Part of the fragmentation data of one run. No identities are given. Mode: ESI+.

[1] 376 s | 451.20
mass/charge	159.081	211.113	295.132	309.148	355.154	373.126	373.169	415.176	433.192	447.347
rel. int.	828	805	887	789	824	828	838	936	1000	751

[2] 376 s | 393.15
mass/charge	241.123	255.102	255.138	269.118	287.128	315.122	329.175	361.129	375.144	393.153
rel. int.	160	167	160	165	160	209	170	189	184	1000

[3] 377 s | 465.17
mass/charge	239.107	281.118	309.149	327.124	341.140	369.129	433.143	447.156	447.346	465.176
rel. int.	95	93	94	104	97	99	94	126	127	1000

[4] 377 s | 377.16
mass/charge	225.127	257.117	271.133	299.127	313.143	331.154	341.139	359.149	359.186	377.159
rel. int.	162	156	203	257	218	257	162	250	195	1000

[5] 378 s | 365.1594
mass/charge	227.107	241.122	245.117	259.132	287.127	301.143	319.154	347.149	347.186	365.159
rel. int.	380	407	328	410	439	482	404	499	338	1000

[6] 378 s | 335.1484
mass/charge	215.107	229.122	243.137	257.117	271.133	275.128	289.143	317.138	317.174	335.148
rel. int.	364	413	367	312	361	306	509	452	279	1000

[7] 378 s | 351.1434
mass/charge	157.101	199.112	245.117	273.112	287.164	305.137	315.158	333.132	333.170	351.142
rel. int.	317	309	392	412	389	354	323	357	431	1000

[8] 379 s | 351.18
mass/charge	199.112	203.107	245.117	273.112	273.148	287.164	305.138	333.133	333.170	351.182
rel. int.	664	695	817	761	771	784	767	924	954	1000

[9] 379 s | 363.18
mass/charge	257.117	257.153	285.148	299.164	317.138	317.174	327.159	345.133	345.170	363.181
rel. int.	423	449	524	556	440	451	447	536	770	1000

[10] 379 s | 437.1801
mass/charge	239.107	271.133	281.117	299.128	313.143	341.139	345.134	359.149	405.157	419.168
rel. int.	632	678	636	742	824	1000	646	953	779	1000

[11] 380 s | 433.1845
mass/charge	109.065	119.085	309.148	313.142	355.156	369.170	387.181	401.166	415.177	433.189
rel. int.	127	143	158	127	204	159	152	163	320	1000

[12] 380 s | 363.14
mass/charge	211.112	229.122	257.118	285.148	299.164	317.175	327.159	345.133	345.170	363.142
rel. int.	162	161	187	198	241	210	174	196	328	1000

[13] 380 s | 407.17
mass/charge	241.122	283.133	301.143	311.127	329.139	343.154	361.165	375.145	389.155	407.169
rel. int.	210	191	207	196	229	198	177	177	217	1000

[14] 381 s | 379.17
mass/charge	241.122	255.138	283.132	287.128	301.143	315.158	333.169	343.154	361.165	379.175
rel. int.	261	255	221	214	318	367	289	255	428	1000

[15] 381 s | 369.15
mass/charge	185.096	189.091	203.107	217.122	231.102	245.117	259.096	273.112	291.122	337.128
rel. int.	616	693	710	628	1000	884	672	803	893	612

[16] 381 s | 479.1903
mass/charge	119.086	323.127	337.143	341.140	355.154	383.148	401.160	447.172	461.175	479.195
rel. int.	179	156	155	153	160	162	162	249	202	1000

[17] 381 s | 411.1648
mass/charge	227.107	245.118	273.112	287.127	315.122	333.133	361.128	379.136	393.148	411.166
rel. int.	328	329	415	444	412	521	330	329	335	1000

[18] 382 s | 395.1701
mass/charge	229.122	257.117	271.133	285.148	299.128	303.122	317.138	331.154	377.160	395.170
rel. int.	420	374	485	343	488	350	560	468	554	1000

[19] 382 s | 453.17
mass/charge	229.122	269.117	297.112	301.144	329.139	343.118	357.134	375.144	421.149	447.346
rel. int.	709	724	740	664	733	787	797	1000	806	721

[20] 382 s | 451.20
mass/charge	253.123	299.128	313.144	327.124	327.157	355.154	373.168	387.184	433.193	451.207
rel. int.	602	483	536	478	528	522	568	512	547	1000

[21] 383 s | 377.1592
mass/charge	211.112	271.133	285.149	299.127	313.142	317.139	331.154	359.149	359.187	377.158
rel. int.	143	200	170	192	181	152	279	270	149	1000

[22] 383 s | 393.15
mass/charge	269.117	269.152	283.133	287.127	315.122	315.159	347.149	375.143	375.181	393.152
rel. int.	169	172	173	164	210	180	167	181	189	1000

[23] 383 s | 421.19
mass/charge	255.138	283.133	297.148	325.143	339.160	343.154	357.171	385.163	403.178	421.190
rel. int.	275	312	389	332	268	471	396	328	536	1000

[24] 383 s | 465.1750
mass/charge	267.136	327.122	341.138	369.129	369.173	387.140	433.145	447.204	447.346	465.172
rel. int.	97	105	115	107	116	127	134	103	127	1000

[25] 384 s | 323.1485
mass/charge	199.111	203.107	217.122	231.101	245.117	259.133	263.128	277.143	305.138	323.148
rel. int.	463	583	732	475	730	572	572	587	828	1000

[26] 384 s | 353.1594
mass/charge	187.112	215.107	229.123	247.133	257.117	275.128	289.143	307.154	335.149	353.160
rel. int.	625	818	786	689	771	905	793	633	884	1000

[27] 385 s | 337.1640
mass/charge	217.087	217.123	231.102	231.138	259.133	273.149	291.159	301.143	319.155	337.167
rel. int.	383	398	420	393	497	599	604	374	655	1000

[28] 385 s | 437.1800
mass/charge	239.107	253.123	299.127	313.143	327.123	341.138	359.149	373.167	405.157	419.168
rel. int.	785	876	950	918	805	975	854	762	1000	924

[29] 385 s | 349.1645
mass/charge	157.101	229.122	243.138	271.133	285.148	289.144	303.159	313.143	331.154	349.165
rel. int.	327	341	510	479	487	357	542	343	802	1000

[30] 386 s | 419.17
mass/charge	267.138	295.133	313.143	341.138	355.156	355.188	373.163	387.145	401.154	419.169
rel. int.	91	111	88	130	110	89	94	95	126	1000

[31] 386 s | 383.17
mass/charge	185.096	217.123	245.117	259.132	273.112	287.128	305.138	319.155	333.134	365.159
rel. int.	657	564	789	792	572	1000	923	650	750	653

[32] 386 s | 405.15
mass/charge	253.122	281.153	327.122	327.154	341.175	345.134	373.126	387.136	387.186	405.153
rel. int.	95	97	99	104	106	97	97	94	111	1000

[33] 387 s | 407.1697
mass/charge	269.117	283.133	301.144	311.127	329.138	343.154	361.165	375.144	389.156	407.169
rel. int.	203	219	171	156	231	198	170	219	221	1000

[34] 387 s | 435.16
mass/charge	255.137	269.116	283.132	297.111	329.139	357.132	371.186	403.135	417.200	435.162
rel. int.	88	87	87	93	85	110	115	120	97	1000

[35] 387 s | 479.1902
mass/charge	119.086	295.132	309.148	341.140	355.155	383.149	447.173	447.347	461.181	479.192
rel. int.	132	127	135	127	139	142	164	194	127	1000

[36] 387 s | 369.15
mass/charge	185.096	203.106	213.091	217.122	231.102	245.117	259.096	273.112	291.122	319.117
rel. int.	617	812	654	658	1000	796	646	670	892	675

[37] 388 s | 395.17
mass/charge	215.107	257.117	271.133	299.127	317.138	331.154	345.134	363.147	377.159	395.170
rel. int.	428	551	630	569	650	640	483	418	588	1000

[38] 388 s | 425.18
mass/charge	227.107	241.123	269.117	273.112	301.143	315.122	329.139	347.150	375.145	393.158
rel. int.	702	722	882	673	705	893	1000	779	724	727

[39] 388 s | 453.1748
mass/charge	173.096	255.101	269.117	315.122	329.138	357.134	357.171	375.142	447.349	453.176
rel. int.	181	199	182	185	242	185	181	223	192	1000

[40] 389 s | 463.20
mass/charge	173.096	265.121	339.122	339.160	367.156	385.166	431.175	445.187	447.344	463.203
rel. int.	191	163	167	217	248	242	162	283	227	1000

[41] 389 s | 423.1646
mass/charge	257.117	285.111	299.127	313.142	317.138	327.122	359.148	391.137	405.147	423.163
rel. int.	167	178	191	166	163	172	153	183	164	1000

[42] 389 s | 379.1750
mass/charge	241.122	255.138	273.147	283.133	301.143	315.159	333.170	343.154	361.165	379.176
rel. int.	410	352	371	429	551	593	365	432	740	1000

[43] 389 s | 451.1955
mass/charge	253.122	267.138	295.132	327.126	327.154	341.139	355.156	359.149	373.167	433.193
rel. int.	1000	936	855	815	808	792	871	786	848	903

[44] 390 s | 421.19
mass/charge	283.132	297.148	315.159	325.143	343.154	357.170	375.183	385.165	403.178	421.189
rel. int.	274	321	275	298	344	302	249	284	468	1000

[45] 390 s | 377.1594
mass/charge	239.107	253.122	271.133	299.127	313.142	317.138	331.154	359.148	359.186	377.159
rel. int.	171	171	186	193	211	172	224	283	200	1000

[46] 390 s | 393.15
mass/charge	227.107	241.122	301.143	315.159	329.138	329.174	361.128	375.139	375.185	393.152
rel. int.	153	151	149	188	146	165	150	176	150	1000

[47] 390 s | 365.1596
mass/charge	199.112	241.122	245.117	259.133	287.128	301.143	319.154	333.134	347.149	365.159
rel. int.	280	342	274	324	458	290	332	276	419	1000

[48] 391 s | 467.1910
mass/charge	81.034	141.055	283.132	311.127	329.138	343.155	371.149	389.163	447.347	467.195
rel. int.	439	309	265	379	311	281	331	332	295	1000

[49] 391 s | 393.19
mass/charge	227.107	241.123	255.138	287.128	315.122	315.159	329.175	375.143	375.182	393.193
rel. int.	832	735	774	914	921	845	763	1000	910	968

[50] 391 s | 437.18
mass/charge	239.107	271.133	281.117	299.128	313.143	341.139	359.150	387.142	405.157	419.167
rel. int.	698	751	808	970	1000	849	918	747	899	902

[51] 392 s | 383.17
mass/charge	227.107	231.101	245.118	259.133	273.112	287.127	305.138	333.133	351.143	365.159
rel. int.	646	639	888	980	734	1000	940	781	681	746

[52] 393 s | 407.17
mass/charge	241.123	255.139	269.117	283.132	301.143	329.138	343.154	375.145	389.156	407.169
rel. int.	183	192	194	194	189	235	215	197	296	1000

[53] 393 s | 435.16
mass/charge	269.117	283.132	297.112	297.148	329.138	357.133	371.186	403.134	417.198	435.163
rel. int.	98	106	106	102	108	96	103	109	120	1000

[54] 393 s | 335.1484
mass/charge	187.112	215.107	229.122	243.138	257.117	271.133	289.143	317.138	317.175	335.148
rel. int.	259	329	348	279	331	344	479	440	319	1000

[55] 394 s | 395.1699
mass/charge	215.107	229.122	257.117	271.132	299.128	317.138	331.154	345.134	377.160	395.170
rel. int.	300	386	334	364	468	515	351	301	415	1000

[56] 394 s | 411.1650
mass/charge	227.108	273.112	287.128	301.143	315.122	315.159	333.133	361.127	379.137	411.165
rel. int.	300	362	377	285	353	331	410	298	285	1000

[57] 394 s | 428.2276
mass/charge	301.106	319.117	333.132	351.144	361.126	365.159	379.138	393.151	411.159	428.231
rel. int.	492	545	938	612	622	636	765	1000	635	836

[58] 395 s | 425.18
mass/charge	227.107	241.123	245.117	269.117	287.128	301.143	315.122	329.138	347.149	425.186
rel. int.	775	709	611	694	878	786	823	994	806	1000

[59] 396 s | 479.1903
mass/charge	83.049	119.085	281.117	355.154	383.147	387.144	401.161	447.166	447.344	479.190
rel. int.	104	137	103	103	133	111	109	168	120	1000

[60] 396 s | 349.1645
mass/charge	225.128	229.122	243.138	271.132	285.148	289.144	303.159	313.143	331.154	349.165
rel. int.	287	308	413	460	497	287	448	289	624	1000

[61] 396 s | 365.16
mass/charge	227.107	241.122	259.133	287.127	301.143	305.138	319.154	347.148	347.186	365.159
rel. int.	303	329	361	417	335	357	315	416	321	1000

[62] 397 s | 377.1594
mass/charge	211.112	271.133	299.127	299.163	313.143	317.138	331.154	359.149	359.187	377.159
rel. int.	187	256	253	177	193	188	203	291	179	1000

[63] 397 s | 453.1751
mass/charge	227.108	255.102	283.134	297.149	315.123	329.140	357.172	375.141	421.146	453.176
rel. int.	132	143	152	128	137	138	130	152	154	1000

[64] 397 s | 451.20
mass/charge	211.112	295.132	327.159	341.140	355.155	373.166	415.174	433.190	447.346	451.204
rel. int.	354	441	405	351	472	394	397	451	401	1000

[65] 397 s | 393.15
mass/charge	199.112	227.107	241.123	315.121	315.158	329.174	357.169	375.142	375.180	393.151
rel. int.	153	172	165	175	199	188	200	158	282	1000

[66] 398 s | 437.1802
mass/charge	211.112	225.127	299.127	313.143	341.138	345.134	359.149	373.165	405.158	419.166
rel. int.	626	636	879	726	799	613	1000	695	673	769

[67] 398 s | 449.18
mass/charge	283.132	311.128	325.144	329.139	353.136	371.147	385.162	417.155	431.164	449.185
rel. int.	83	102	104	86	84	98	83	107	129	1000

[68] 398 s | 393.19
mass/charge	255.138	301.142	315.121	315.158	329.174	357.169	361.127	375.141	375.180	393.192
rel. int.	536	503	627	626	536	555	528	502	1000	801

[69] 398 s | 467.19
mass/charge	109.065	173.096	269.117	283.133	311.128	329.138	371.149	417.156	447.347	467.192
rel. int.	232	246	239	283	269	281	260	269	307	1000

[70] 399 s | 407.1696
mass/charge	241.123	255.137	283.133	301.143	311.127	329.138	357.133	375.142	389.156	407.169
rel. int.	157	152	201	199	181	227	166	190	234	1000

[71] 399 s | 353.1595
mass/charge	173.096	187.112	215.107	229.122	233.117	247.133	275.127	289.143	335.148	353.158
rel. int.	620	661	725	809	692	729	840	609	790	1000

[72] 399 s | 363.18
mass/charge	215.107	243.138	257.117	285.148	299.164	317.138	317.175	327.159	345.170	363.181
rel. int.	414	383	393	458	593	399	595	430	726	1000

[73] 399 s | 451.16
mass/charge	285.148	295.133	309.148	313.142	327.160	341.138	355.154	373.166	419.178	433.187
rel. int.	624	825	728	668	734	621	1000	745	648	759

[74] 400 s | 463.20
mass/charge	109.065	325.143	339.159	353.137	385.168	417.192	431.170	445.186	447.345	463.202
rel. int.	167	198	189	167	204	158	228	250	213	1000

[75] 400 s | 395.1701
mass/charge	257.117	271.133	299.128	303.123	317.138	331.154	345.134	363.145	377.158	395.169
rel. int.	375	502	409	332	625	347	403	389	443	1000

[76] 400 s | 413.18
mass/charge	173.096	215.107	229.122	257.117	275.127	289.144	303.122	317.139	335.149	363.143
rel. int.	802	984	734	942	885	725	988	909	1000	751

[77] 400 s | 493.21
mass/charge	107.086	109.065	173.097	355.154	383.149	397.165	447.344	461.186	475.193	493.207
rel. int.	222	207	186	211	207	241	255	226	189	1000

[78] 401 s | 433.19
mass/charge	211.112	267.138	295.132	309.148	355.155	369.170	373.166	387.181	415.174	433.196
rel. int.	97	134	102	129	125	100	122	111	216	1000

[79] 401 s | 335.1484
mass/charge	215.107	229.122	257.117	271.133	271.169	275.127	289.143	317.138	317.175	335.148
rel. int.	304	390	325	267	265	260	357	417	343	1000

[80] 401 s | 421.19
mass/charge	241.123	255.137	283.132	297.148	325.143	343.155	357.170	371.150	403.176	421.188
rel. int.	187	189	184	248	243	234	207	177	268	1000

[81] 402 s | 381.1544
mass/charge	215.107	243.102	257.117	275.128	303.122	303.158	349.128	363.143	363.181	381.152
rel. int.	329	265	264	264	343	263	279	244	277	1000

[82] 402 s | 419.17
mass/charge	239.107	267.139	281.119	309.150	313.144	341.140	359.148	387.144	401.153	419.171
rel. int.	79	80	74	81	104	97	80	95	104	1000

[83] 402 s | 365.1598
mass/charge	227.107	241.123	259.133	287.128	301.143	319.154	333.134	347.149	347.187	365.159
rel. int.	284	299	298	418	310	309	280	367	312	1000

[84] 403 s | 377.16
mass/charge	243.138	253.122	257.117	285.148	299.128	317.139	345.135	359.149	359.187	377.158
rel. int.	171	173	186	183	198	172	173	239	194	1000

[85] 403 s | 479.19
mass/charge	309.149	337.142	341.140	355.154	401.159	415.176	447.171	447.344	461.174	479.191
rel. int.	117	112	135	141	148	117	143	126	182	1000

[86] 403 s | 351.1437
mass/charge	171.117	203.107	227.107	245.117	273.112	273.148	287.164	305.138	333.170	351.142
rel. int.	281	278	265	284	292	266	329	271	376	1000

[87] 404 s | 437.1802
mass/charge	253.122	271.133	281.117	299.127	313.143	317.139	341.138	359.149	405.156	419.167
rel. int.	710	753	746	901	1000	752	861	953	921	847

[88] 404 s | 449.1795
mass/charge	241.124	279.137	283.132	311.127	325.144	371.150	417.156	431.162	447.346	449.184
rel. int.	75	75	83	78	111	123	98	103	97	1000

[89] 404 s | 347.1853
mass/charge	173.133	199.112	201.128	229.122	241.159	269.154	283.169	287.164	329.175	347.186
rel. int.	620	499	854	602	503	644	666	490	1000	928

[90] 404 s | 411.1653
mass/charge	227.107	259.097	273.112	287.127	301.106	315.122	333.132	333.169	379.136	411.165
rel. int.	299	275	292	299	286	286	315	307	300	1000

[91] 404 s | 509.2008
mass/charge	105.070	107.086	135.081	159.081	189.091	431.171	447.346	459.162	491.189	509.202
rel. int.	153	175	153	145	152	180	211	151	171	1000

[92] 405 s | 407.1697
mass/charge	227.107	241.122	283.132	301.142	311.127	329.138	347.150	375.146	389.155	407.169
rel. int.	172	181	177	172	174	219	164	215	213	1000

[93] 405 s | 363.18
mass/charge	171.117	243.138	257.117	285.113	285.148	299.164	303.122	317.175	345.170	363.181
rel. int.	391	427	394	343	574	487	343	539	772	1000

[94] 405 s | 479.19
mass/charge	109.065	295.132	323.128	341.139	355.154	383.149	401.158	447.170	447.347	479.190
rel. int.	115	134	101	107	109	102	118	144	122	1000

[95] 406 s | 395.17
mass/charge	229.122	257.117	271.133	285.112	299.127	317.139	331.154	345.134	363.144	395.169
rel. int.	401	424	416	397	428	597	389	357	376	1000

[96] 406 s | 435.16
mass/charge	157.102	297.145	311.161	339.156	357.168	371.189	375.141	403.135	417.196	435.159
rel. int.	101	95	88	98	108	82	99	91	95	1000

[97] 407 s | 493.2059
mass/charge	109.065	157.102	159.080	161.096	173.096	309.149	397.165	429.189	447.346	475.197
rel. int.	696	603	614	648	731	589	633	628	962	1000

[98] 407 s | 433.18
mass/charge	267.140	281.152	309.148	313.144	327.159	341.176	355.154	369.169	387.183	415.172
rel. int.	744	670	761	770	721	730	832	807	671	1000

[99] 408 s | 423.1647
mass/charge	199.112	285.110	285.147	313.141	327.158	345.134	345.170	391.136	405.144	423.161
rel. int.	123	141	150	129	158	156	144	152	143	1000

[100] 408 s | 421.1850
mass/charge	241.123	255.138	283.133	297.149	315.159	325.144	343.155	389.163	403.177	421.189
rel. int.	229	215	221	243	214	230	233	274	309	1000

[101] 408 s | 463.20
mass/charge	107.086	119.086	293.153	311.127	385.166	413.160	431.130	431.174	445.188	447.347
rel. int.	656	743	639	606	795	606	603	670	1000	829

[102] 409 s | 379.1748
mass/charge	213.127	241.123	255.138	273.148	301.143	315.159	319.154	333.169	361.165	379.175
rel. int.	401	415	376	383	649	451	465	373	586	1000

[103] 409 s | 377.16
mass/charge	253.123	257.117	271.133	299.128	313.143	317.139	331.153	345.134	359.149	377.159
rel. int.	162	203	174	194	183	182	189	180	434	1000

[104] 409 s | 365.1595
mass/charge	227.107	241.123	245.117	259.133	287.127	301.143	319.154	347.148	347.186	365.159
rel. int.	317	346	301	317	500	330	317	381	309	1000

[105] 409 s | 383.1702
mass/charge	185.096	203.107	227.107	245.117	259.132	273.112	287.128	291.123	305.138	333.133
rel. int.	579	596	616	768	820	900	772	582	1000	670

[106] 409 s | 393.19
mass/charge	241.122	255.138	269.153	315.121	315.158	329.174	361.127	375.139	375.185	393.192
rel. int.	790	691	736	949	1000	686	772	693	857	936

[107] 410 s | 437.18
mass/charge	253.123	267.103	267.138	299.128	313.143	327.123	341.138	359.149	405.155	419.164
rel. int.	815	643	652	839	811	658	784	932	1000	694

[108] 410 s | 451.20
mass/charge	253.123	295.133	313.143	327.159	341.138	355.155	373.166	401.165	433.189	451.202
rel. int.	332	319	372	299	352	422	466	316	328	1000

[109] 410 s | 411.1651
mass/charge	231.102	245.117	255.101	273.112	287.128	301.143	315.159	333.133	379.135	411.164
rel. int.	266	258	258	273	264	301	322	369	273	1000

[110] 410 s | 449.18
mass/charge	195.117	269.117	283.132	311.126	311.163	325.143	371.147	417.153	431.161	449.185
rel. int.	75	75	82	87	76	86	108	111	96	1000

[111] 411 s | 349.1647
mass/charge	229.122	243.138	257.154	271.133	285.148	289.144	303.159	317.138	331.154	349.165
rel. int.	356	413	307	469	441	358	448	316	573	1000

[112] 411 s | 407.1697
mass/charge	241.123	255.138	283.133	301.143	311.127	329.138	347.149	375.144	389.155	407.169
rel. int.	204	180	225	184	203	263	159	231	218	1000

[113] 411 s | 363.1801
mass/charge	229.122	243.138	257.117	257.153	285.148	299.164	317.175	327.159	345.170	363.181
rel. int.	380	386	379	396	583	493	594	508	874	1000

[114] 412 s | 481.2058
mass/charge	107.086	109.065	119.086	215.107	297.111	325.144	385.165	447.347	449.138	449.185
rel. int.	739	768	737	784	742	855	716	1000	712	798

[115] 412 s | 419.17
mass/charge	267.138	281.117	299.127	313.143	341.138	359.149	387.143	401.154	401.198	419.168
rel. int.	69	68	68	80	79	83	96	139	64	1000

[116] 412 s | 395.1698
mass/charge	257.117	271.133	285.112	289.143	299.127	317.138	345.134	363.144	377.157	395.169
rel. int.	347	340	304	333	341	566	333	349	394	1000

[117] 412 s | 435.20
mass/charge	269.117	297.148	311.163	325.143	329.139	339.160	357.130	371.186	403.133	417.197
rel. int.	671	702	846	764	666	804	686	806	1000	937

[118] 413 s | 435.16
mass/charge	107.085	311.161	339.156	357.131	357.171	375.141	403.133	417.140	417.198	435.158
rel. int.	74	78	102	82	81	82	113	81	107	1000

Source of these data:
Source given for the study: environmental samples
MS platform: Q Exactive
Preparation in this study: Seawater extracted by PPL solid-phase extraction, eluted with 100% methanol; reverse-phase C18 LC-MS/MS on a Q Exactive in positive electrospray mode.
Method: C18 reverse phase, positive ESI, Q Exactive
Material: seawater dissolved organic matter
Extract: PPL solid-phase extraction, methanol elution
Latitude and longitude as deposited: 34.85 N, 121.40 W
Project: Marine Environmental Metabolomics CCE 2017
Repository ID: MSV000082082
